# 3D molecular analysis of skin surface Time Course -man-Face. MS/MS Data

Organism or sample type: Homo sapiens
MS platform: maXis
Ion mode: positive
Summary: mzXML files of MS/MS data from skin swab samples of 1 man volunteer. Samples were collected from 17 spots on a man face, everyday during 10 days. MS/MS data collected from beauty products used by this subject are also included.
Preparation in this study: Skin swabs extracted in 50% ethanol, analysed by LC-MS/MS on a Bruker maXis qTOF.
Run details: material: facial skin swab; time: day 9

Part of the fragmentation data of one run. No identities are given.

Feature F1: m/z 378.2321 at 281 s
378.233 = 100%, 361.201 = 83%, 217.199 = 81%, 233.191 = 79%, 330.201 = 73%, 160.082 = 71%, 337.167 = 71%, 317.232 = 70%, 135.130 = 67%, 270.856 = 67%

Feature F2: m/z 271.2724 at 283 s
271.274 = 100%, 240.233 = 40%, 254.246 = 21%, 186.197 = 12%, 241.231 = 12%, 158.958 = 11%, 201.770 = 11%, 253.248 = 11%, 202.129 = 11%, 117.050 = 10%

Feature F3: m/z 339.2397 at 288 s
337.260 = 100%, 120.088 = 66%, 285.262 = 64%, 337.164 = 55%, 207.946 = 53%, 337.200 = 52%, 114.123 = 49%, 141.092 = 48%, 271.167 = 47%, 245.086 = 44%

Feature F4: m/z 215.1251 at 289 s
175.118 = 100%, 153.057 = 93%, 189.002 = 75%

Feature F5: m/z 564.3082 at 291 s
564.311 = 100%, 553.830 = 42%, 239.158 = 33%, 217.120 = 31%, 561.357 = 30%, 522.884 = 29%, 525.814 = 27%, 250.175 = 26%, 561.845 = 26%, 562.338 = 26%

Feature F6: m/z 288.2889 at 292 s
288.291 = 100%, 273.188 = 22%, 207.180 = 15%, 163.110 = 14%, 286.286 = 13%, 106.992 = 12%, 113.064 = 12%, 105.071 = 12%, 268.255 = 12%, 272.263 = 12%

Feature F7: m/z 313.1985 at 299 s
313.200 = 100%, 280.263 = 18%, 250.255 = 17%, 154.157 = 16%, 297.917 = 16%, 175.880 = 15%, 300.179 = 14%, 121.002 = 14%, 131.077 = 13%, 265.258 = 13%

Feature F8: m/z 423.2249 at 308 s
423.228 = 100%, 421.271 = 14%, 421.244 = 11%, 407.287 = 8%, 418.961 = 8%, 351.918 = 7%, 171.135 = 7%, 371.225 = 7%, 420.254 = 7%, 308.122 = 7%

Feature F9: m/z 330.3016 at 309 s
312.294 = 100%, 294.281 = 85%, 131.089 = 73%, 239.171 = 60%, 123.113 = 59%, 328.212 = 52%, 174.986 = 48%, 237.220 = 47%, 265.222 = 44%, 291.165 = 43%

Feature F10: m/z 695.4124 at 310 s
695.417 = 100%, 660.834 = 21%, 655.733 = 18%, 307.108 = 16%, 693.363 = 16%, 323.065 = 15%, 693.282 = 15%, 651.332 = 15%, 128.951 = 14%, 158.966 = 13%

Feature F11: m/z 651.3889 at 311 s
651.392 = 100%, 609.284 = 61%, 352.270 = 52%, 648.348 = 50%, 337.255 = 49%, 544.627 = 47%, 437.282 = 46%, 392.028 = 44%, 419.230 = 44%, 93.072 = 43%

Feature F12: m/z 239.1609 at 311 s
239.162 = 100%, 139.821 = 11%, 161.136 = 8%, 121.098 = 8%, 184.945 = 8%, 209.879 = 7%, 201.166 = 7%, 212.134 = 2%, 75.060 = 1%

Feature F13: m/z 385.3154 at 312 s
385.317 = 100%, 367.324 = 21%, 332.158 = 20%, 315.887 = 19%, 381.679 = 18%, 383.333 = 18%, 302.172 = 16%, 130.099 = 16%, 367.248 = 15%, 139.045 = 15%

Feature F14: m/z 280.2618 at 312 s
280.258 = 100%, 278.175 = 54%, 239.159 = 51%, 176.134 = 37%, 119.087 = 33%, 106.071 = 29%, 158.074 = 28%, 195.140 = 28%, 220.110 = 26%, 250.251 = 25%

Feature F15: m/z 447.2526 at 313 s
447.259 = 100%, 445.268 = 39%, 193.157 = 26%, 162.077 = 26%, 233.088 = 25%, 430.685 = 24%, 445.133 = 23%, 445.730 = 22%, 171.161 = 21%, 381.220 = 21%

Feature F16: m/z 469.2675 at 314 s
469.266 = 100%, 432.737 = 30%, 467.263 = 26%, 447.235 = 25%, 344.934 = 23%, 466.050 = 23%, 455.162 = 22%, 135.941 = 21%, 411.273 = 21%, 466.329 = 21%

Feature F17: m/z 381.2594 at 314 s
381.261 = 100%, 379.250 = 37%, 299.094 = 24%, 309.246 = 23%, 296.898 = 21%, 241.024 = 19%, 341.254 = 19%, 362.287 = 18%, 213.886 = 17%, 379.209 = 17%

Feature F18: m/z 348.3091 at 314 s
348.311 = 100%, 330.294 = 33%, 276.132 = 33%, 254.157 = 32%, 318.215 = 32%, 128.071 = 30%, 328.334 = 29%, 143.073 = 27%, 237.145 = 26%, 301.149 = 25%

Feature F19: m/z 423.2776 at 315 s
423.281 = 100%, 413.241 = 21%, 366.653 = 19%, 374.303 = 18%, 131.109 = 18%, 308.907 = 16%, 329.211 = 16%, 239.167 = 15%, 353.256 = 14%, 380.249 = 14%

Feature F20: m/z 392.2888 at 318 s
392.289 = 100%, 290.243 = 47%, 200.252 = 28%, 268.261 = 27%, 247.237 = 26%, 110.070 = 26%, 220.166 = 25%, 111.084 = 23%, 121.028 = 23%, 360.237 = 23%

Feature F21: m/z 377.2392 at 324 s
377.240 = 100%, 375.232 = 15%, 170.061 = 10%, 303.713 = 8%, 107.959 = 8%, 326.926 = 8%, 272.187 = 7%, 295.111 = 7%, 354.214 = 7%, 374.727 = 7%

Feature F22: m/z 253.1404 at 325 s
253.143 = 100%, 251.250 = 26%, 251.170 = 25%, 221.136 = 24%, 235.021 = 24%, 193.150 = 20%, 150.133 = 19%, 237.211 = 19%, 229.145 = 17%, 136.117 = 17%

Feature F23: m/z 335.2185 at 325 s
335.216 = 100%, 115.011 = 10%, 188.860 = 7%, 266.721 = 6%, 300.213 = 6%, 333.198 = 6%, 179.064 = 6%, 293.127 = 6%, 294.188 = 6%, 319.220 = 5%

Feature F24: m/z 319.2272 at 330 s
317.328 = 100%, 301.217 = 82%, 317.186 = 42%, 302.215 = 38%, 141.068 = 36%, 231.183 = 35%, 255.053 = 34%, 262.271 = 34%, 283.228 = 33%, 123.117 = 31%

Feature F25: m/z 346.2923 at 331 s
346.291 = 100%, 306.118 = 82%, 112.086 = 66%, 340.821 = 62%, 122.077 = 61%, 95.059 = 59%, 243.232 = 59%, 300.248 = 56%, 341.107 = 54%, 309.264 = 51%

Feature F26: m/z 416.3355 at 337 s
416.338 = 100%, 150.058 = 57%, 110.085 = 50%, 145.075 = 48%, 195.184 = 47%, 391.105 = 41%, 399.166 = 40%, 377.213 = 39%, 339.228 = 39%, 360.131 = 37%

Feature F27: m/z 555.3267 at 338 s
311.134 = 100%, 487.346 = 58%, 247.122 = 56%, 553.377 = 55%, 265.148 = 48%, 407.239 = 47%, 400.257 = 45%, 287.327 = 43%, 509.307 = 43%, 552.244 = 43%

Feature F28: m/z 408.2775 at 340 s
408.279 = 100%, 231.873 = 18%, 324.297 = 16%, 138.021 = 15%, 119.083 = 15%, 405.263 = 14%, 360.221 = 13%, 349.269 = 13%, 361.866 = 13%, 93.072 = 13%

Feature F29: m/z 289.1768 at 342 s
289.180 = 100%, 287.157 = 48%, 195.131 = 38%, 215.060 = 38%, 226.900 = 25%, 144.883 = 22%, 287.211 = 20%, 227.197 = 8%, 189.921 = 3%

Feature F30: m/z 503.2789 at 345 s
503.282 = 100%, 336.287 = 9%, 299.152 = 9%, 132.985 = 8%, 200.173 = 7%, 481.388 = 7%, 329.692 = 7%, 276.056 = 6%, 331.179 = 6%, 501.301 = 6%

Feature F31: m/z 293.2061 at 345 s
293.210 = 100%, 97.108 = 31%, 158.968 = 26%, 242.203 = 25%, 240.067 = 22%, 259.205 = 22%, 253.213 = 22%, 275.202 = 22%, 276.169 = 22%, 279.237 = 20%

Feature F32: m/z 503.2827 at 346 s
503.282 = 100%, 109.098 = 21%, 306.237 = 21%, 501.273 = 21%, 385.202 = 21%, 107.084 = 20%, 447.134 = 20%, 233.069 = 18%, 311.132 = 18%, 263.158 = 17%

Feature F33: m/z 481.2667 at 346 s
481.272 = 100%, 187.146 = 19%, 293.210 = 19%, 408.235 = 18%, 120.993 = 17%, 196.119 = 17%, 460.285 = 17%, 211.158 = 16%, 313.070 = 16%, 91.959 = 15%

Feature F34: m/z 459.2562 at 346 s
459.256 = 100%, 199.088 = 19%, 134.093 = 17%, 182.874 = 17%, 200.170 = 17%, 325.143 = 15%, 391.241 = 15%, 441.299 = 15%, 457.330 = 15%, 327.203 = 14%

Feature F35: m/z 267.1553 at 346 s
267.155 = 100%, 220.010 = 12%, 231.210 = 10%, 265.178 = 10%, 229.235 = 10%, 123.071 = 9%, 250.890 = 9%, 249.172 = 9%, 251.136 = 9%, 239.217 = 8%

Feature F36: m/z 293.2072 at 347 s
293.206 = 100%, 291.189 = 91%, 277.212 = 37%, 273.185 = 33%, 214.247 = 32%, 232.216 = 28%, 210.136 = 26%, 218.798 = 24%, 259.202 = 24%, 231.171 = 23%

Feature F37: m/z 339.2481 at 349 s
339.249 = 100%, 142.940 = 19%, 133.102 = 19%, 337.240 = 18%, 301.145 = 17%, 229.998 = 16%, 337.109 = 16%, 283.202 = 15%, 296.240 = 15%, 321.240 = 14%

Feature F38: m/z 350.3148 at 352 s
350.317 = 100%, 95.060 = 30%, 292.215 = 21%, 307.195 = 19%, 216.107 = 17%, 80.936 = 15%, 311.137 = 15%, 139.985 = 15%, 153.104 = 15%, 163.154 = 15%

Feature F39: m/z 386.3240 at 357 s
386.326 = 100%, 282.281 = 45%, 333.050 = 36%, 350.266 = 34%, 367.160 = 33%, 225.920 = 30%, 352.246 = 28%, 147.081 = 28%, 243.136 = 28%, 325.168 = 28%

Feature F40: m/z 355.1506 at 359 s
355.153 = 100%, 353.236 = 4%, 189.172 = 4%, 203.220 = 4%, 345.922 = 4%, 191.969 = 4%, 130.097 = 3%, 142.939 = 3%, 299.872 = 3%, 344.195 = 3%

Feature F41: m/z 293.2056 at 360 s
293.208 = 100%, 291.199 = 25%, 104.068 = 11%, 103.904 = 11%, 157.843 = 10%, 157.097 = 10%, 237.220 = 10%, 277.218 = 10%, 201.214 = 9%, 213.810 = 9%

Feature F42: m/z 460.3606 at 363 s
460.367 = 100%, 312.275 = 41%, 420.266 = 41%, 237.147 = 36%, 363.193 = 35%, 244.725 = 33%, 396.304 = 33%, 316.194 = 30%, 457.811 = 30%, 243.096 = 30%

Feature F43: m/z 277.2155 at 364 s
277.215 = 100%, 235.170 = 37%, 107.087 = 34%, 141.184 = 31%, 85.059 = 29%, 151.867 = 29%, 195.135 = 29%, 159.119 = 25%, 237.189 = 25%, 163.149 = 24%

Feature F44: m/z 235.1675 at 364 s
235.168 = 100%, 201.120 = 51%, 217.196 = 43%, 92.110 = 35%, 224.123 = 35%, 120.095 = 35%, 233.197 = 35%, 152.152 = 31%, 113.961 = 29%, 215.174 = 29%

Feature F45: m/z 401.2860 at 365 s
401.289 = 100%, 399.348 = 19%, 398.342 = 16%, 144.139 = 15%, 341.199 = 14%, 267.274 = 14%, 296.195 = 11%, 297.296 = 10%, 399.173 = 10%, 292.844 = 10%

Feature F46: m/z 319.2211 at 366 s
319.224 = 100%, 317.211 = 96%, 301.216 = 52%, 187.083 = 41%, 106.990 = 38%, 279.236 = 38%, 256.153 = 35%, 95.097 = 30%, 237.115 = 30%, 277.171 = 28%

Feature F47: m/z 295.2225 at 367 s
295.222 = 100%, 293.207 = 79%, 237.218 = 22%, 255.240 = 18%, 259.202 = 11%, 291.239 = 10%, 203.104 = 9%, 186.999 = 9%, 221.115 = 9%, 226.825 = 9%

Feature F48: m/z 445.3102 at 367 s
445.316 = 100%, 250.789 = 39%, 114.046 = 35%, 295.226 = 35%, 125.108 = 33%, 443.232 = 33%, 283.185 = 31%, 441.717 = 31%, 313.940 = 30%, 425.299 = 27%

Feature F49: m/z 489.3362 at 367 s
486.382 = 100%, 147.983 = 56%, 228.004 = 54%, 395.175 = 54%, 297.235 = 53%, 465.929 = 52%, 235.766 = 49%, 291.175 = 46%, 421.772 = 46%, 147.117 = 45%

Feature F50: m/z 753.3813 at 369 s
399.177 = 100%, 674.445 = 22%, 401.166 = 18%, 673.428 = 14%, 142.940 = 12%, 400.185 = 11%, 399.266 = 9%, 632.002 = 8%, 750.985 = 8%, 737.033 = 8%

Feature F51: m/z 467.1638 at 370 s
399.178 = 100%, 401.164 = 24%, 367.774 = 23%, 365.149 = 18%, 400.179 = 18%, 307.185 = 17%, 439.278 = 14%, 465.321 = 14%, 350.177 = 13%, 205.146 = 13%

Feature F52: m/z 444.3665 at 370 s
444.368 = 100%, 129.082 = 31%, 144.115 = 22%, 178.088 = 22%, 299.221 = 20%, 441.288 = 19%, 441.755 = 19%, 442.292 = 18%, 360.210 = 17%, 256.262 = 16%

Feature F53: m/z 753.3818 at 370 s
399.180 = 100%, 673.430 = 47%, 681.635 = 22%, 400.167 = 20%, 401.164 = 19%, 142.937 = 18%, 725.425 = 18%, 372.853 = 18%, 261.163 = 18%, 715.930 = 18%

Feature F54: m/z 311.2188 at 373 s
311.217 = 100%, 309.242 = 46%, 173.156 = 37%, 309.126 = 28%, 144.122 = 26%, 309.174 = 26%, 309.202 = 21%, 229.094 = 20%, 309.313 = 19%, 293.172 = 18%

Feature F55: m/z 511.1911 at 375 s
443.204 = 100%, 502.269 = 16%, 198.880 = 15%, 509.306 = 14%, 133.081 = 14%, 339.305 = 14%, 438.877 = 13%, 442.927 = 13%, 508.269 = 13%, 142.939 = 11%

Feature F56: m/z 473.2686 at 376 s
471.385 = 100%, 473.274 = 92%, 470.389 = 91%, 455.268 = 57%, 339.213 = 52%, 471.289 = 52%, 419.165 = 47%, 470.926 = 47%, 471.333 = 46%, 211.141 = 43%

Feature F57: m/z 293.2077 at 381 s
293.209 = 100%, 188.904 = 17%, 277.210 = 17%, 163.146 = 13%, 217.158 = 13%, 84.980 = 11%, 87.019 = 11%, 255.244 = 10%, 256.897 = 10%, 291.239 = 10%

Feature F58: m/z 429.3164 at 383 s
429.318 = 100%, 427.364 = 47%, 426.354 = 26%, 227.201 = 26%, 183.176 = 12%, 228.199 = 12%, 287.151 = 12%, 250.188 = 11%, 309.274 = 10%, 372.180 = 10%

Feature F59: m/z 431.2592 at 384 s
431.259 = 100%, 429.316 = 25%, 429.248 = 13%, 227.198 = 7%, 429.744 = 6%, 158.956 = 5%, 315.193 = 5%, 99.042 = 4%, 428.249 = 4%, 129.046 = 4%

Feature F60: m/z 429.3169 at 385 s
429.316 = 100%, 426.351 = 26%, 226.947 = 23%, 426.278 = 21%, 427.360 = 21%, 133.088 = 18%, 154.088 = 18%, 366.889 = 17%, 382.192 = 16%, 113.961 = 16%
